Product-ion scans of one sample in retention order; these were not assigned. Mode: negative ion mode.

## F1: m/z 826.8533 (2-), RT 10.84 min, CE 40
121.6196 5
133.3700 5
145.1084 5
214.6111 48
214.6369 20
224.6695 5
277.2172 5
278.2228 6
279.2325 100
280.2344 33
281.2476 35
282.2510 19
300.9852 19
646.6082 7
766.5370 67
823.3786 5
867.9427 6
1262.5171 5

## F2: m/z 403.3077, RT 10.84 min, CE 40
81.0334 26
122.0359 12
130.9447 9
300.9753 15
359.3679 15
361.3476 100

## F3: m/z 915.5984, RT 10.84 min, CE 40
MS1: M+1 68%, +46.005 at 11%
170.0431 5
213.9453 100
261.9896 5
265.1997 5
277.1871 9
300.9873 25
860.1077 7

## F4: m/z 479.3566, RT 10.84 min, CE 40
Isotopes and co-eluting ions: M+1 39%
79.9574 2
114.1272 2
188.0345 2
206.8999 4
213.8741 2
213.9103 5
213.9456 11
274.8886 2
300.9936 5
337.1899 7
351.1627 2
351.2058 8
411.3936 5
479.3571 100

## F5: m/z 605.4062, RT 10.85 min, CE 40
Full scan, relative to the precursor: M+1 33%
55.0464 9
63.9537 7
160.0170 11
175.0413 25
191.8394 10
301.0066 37
319.3535 9
605.4078 100

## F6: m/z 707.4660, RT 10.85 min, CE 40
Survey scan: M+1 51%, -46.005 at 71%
248.9697 17
272.9641 14
277.2217 44
279.2330 100
300.9887 78
301.3091 13
406.9785 17

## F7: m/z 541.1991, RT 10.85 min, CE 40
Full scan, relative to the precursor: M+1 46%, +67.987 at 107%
112.9847 100
180.9744 12
200.8833 10
220.1769 11
248.9633 12
269.2520 37
300.9659 13
301.0084 15
337.2361 54
505.0556 11

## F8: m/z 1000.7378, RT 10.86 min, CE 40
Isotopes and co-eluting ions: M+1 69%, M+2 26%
78.9578 15
152.9956 5
214.9488 16
279.2331 100
300.9827 4
1000.7385 68

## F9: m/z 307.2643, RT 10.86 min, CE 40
102.9557 100
112.9845 12
170.9436 9
238.9341 4
307.2643 99

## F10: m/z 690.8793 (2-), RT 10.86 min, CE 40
112.9830 8
117.4485 6
213.4700 100
213.4960 22
249.8445 6
279.1944 6
300.9933 33
445.4808 7
1007.1805 6

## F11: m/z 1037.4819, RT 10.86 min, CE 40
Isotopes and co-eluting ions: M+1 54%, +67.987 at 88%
76.9628 10
300.9962 100
356.7818 10
405.7594 10
444.4186 11
512.2874 10
666.4478 11
677.6458 10
711.7443 26
717.7637 12
833.5262 19

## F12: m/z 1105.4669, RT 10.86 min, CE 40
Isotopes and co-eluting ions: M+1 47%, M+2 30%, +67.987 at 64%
273.9505 17
300.9394 25
301.0016 100
420.9320 17
624.9732 17
781.4877 19
833.5283 34
899.4507 19

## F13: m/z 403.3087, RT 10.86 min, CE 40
81.0334 29
122.0364 14
213.7702 41
359.3715 14
361.3477 100

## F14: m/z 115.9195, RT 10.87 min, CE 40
56.7209 7
60.5261 7
62.4109 13
62.4140 12
76.8417 7
99.9254 21
115.9197 100

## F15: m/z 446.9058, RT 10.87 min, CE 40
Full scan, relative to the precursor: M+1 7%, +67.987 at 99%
146.9603 46
174.9555 100
242.9430 40
300.9957 18
310.9355 6

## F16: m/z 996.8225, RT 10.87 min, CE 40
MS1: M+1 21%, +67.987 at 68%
218.0322 36
300.9822 100
301.0196 54
878.5615 34

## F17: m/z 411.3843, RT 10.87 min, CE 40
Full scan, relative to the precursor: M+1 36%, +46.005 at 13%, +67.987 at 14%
156.9203 2
206.8976 5
274.8856 4
300.9881 11
365.3788 39
380.1496 2
411.3851 100

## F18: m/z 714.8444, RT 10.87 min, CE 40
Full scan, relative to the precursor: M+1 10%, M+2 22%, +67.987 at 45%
78.9584 38
152.9967 54
255.2333 100
274.0883 17
301.0014 54
387.7946 19
529.2326 18

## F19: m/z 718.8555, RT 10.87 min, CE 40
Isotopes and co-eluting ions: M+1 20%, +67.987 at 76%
174.9586 15
244.0020 13
255.2365 15
301.0007 100
710.4155 18
710.5323 15

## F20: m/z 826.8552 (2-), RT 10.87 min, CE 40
121.6609 8
254.3490 7
279.2328 100
280.2356 38
281.2491 45
282.2499 27
300.9741 21
711.3862 10
728.3306 7
766.5345 50
800.5844 10
951.2648 7

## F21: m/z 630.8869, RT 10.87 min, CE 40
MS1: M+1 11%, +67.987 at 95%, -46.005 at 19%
89.1187 36
165.0956 35
172.8985 31
189.1667 30
200.2125 41
209.7817 33
215.2121 34
249.1206 30
301.0033 100
536.9136 32
575.4969 39

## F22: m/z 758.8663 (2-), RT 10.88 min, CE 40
112.0411 20
115.8012 23
137.8917 22
172.7811 25
183.7461 23
279.4035 25
300.9661 50
301.0088 100
542.4726 22
710.3573 33
1516.7124 26

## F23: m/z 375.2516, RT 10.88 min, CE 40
102.9555 100
112.9843 22
170.9434 15
238.9313 21
300.9673 8
301.0120 10
307.2640 42
375.2507 23

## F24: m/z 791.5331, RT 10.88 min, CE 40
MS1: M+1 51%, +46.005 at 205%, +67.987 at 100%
113.0244 12
279.2339 13
300.9887 100
695.8447 9
697.1120 9
713.0476 18

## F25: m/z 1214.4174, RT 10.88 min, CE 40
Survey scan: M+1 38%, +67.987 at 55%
214.5889 16
214.6107 71
214.6319 74
214.6543 30
300.9825 100
301.0323 18
1182.8557 13

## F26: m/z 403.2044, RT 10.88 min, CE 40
81.0335 28
122.0361 14
300.9915 24
359.3690 14
361.3481 100
403.2049 13

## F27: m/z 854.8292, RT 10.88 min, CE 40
71.9227 26
122.8898 27
185.0954 28
266.0501 27
300.9758 100
301.0272 30
415.3936 27

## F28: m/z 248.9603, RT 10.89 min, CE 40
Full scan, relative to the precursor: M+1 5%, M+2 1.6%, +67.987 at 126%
112.9845 100
213.6717 4

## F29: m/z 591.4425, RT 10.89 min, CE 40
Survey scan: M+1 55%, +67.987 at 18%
95.0497 2
105.0348 5
112.9845 29
114.9902 6
133.0285 33
160.0175 4
177.0206 4
180.9749 3
182.9783 2
248.9599 10
249.9685 2
250.9678 5
300.9981 4
316.9523 3
318.9565 4
386.9502 2
576.4189 18
591.4425 100

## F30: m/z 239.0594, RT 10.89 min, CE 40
74.9895 5
91.0210 7
102.9556 41
223.0280 100

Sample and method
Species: Triticum aestivum
Acquired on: Thermo Q Exactive HF-X Orbitrap
Method: negative polarity, C18
Material: grain
Extract: 80% methanol
Strain: Zhengmai 7698
Run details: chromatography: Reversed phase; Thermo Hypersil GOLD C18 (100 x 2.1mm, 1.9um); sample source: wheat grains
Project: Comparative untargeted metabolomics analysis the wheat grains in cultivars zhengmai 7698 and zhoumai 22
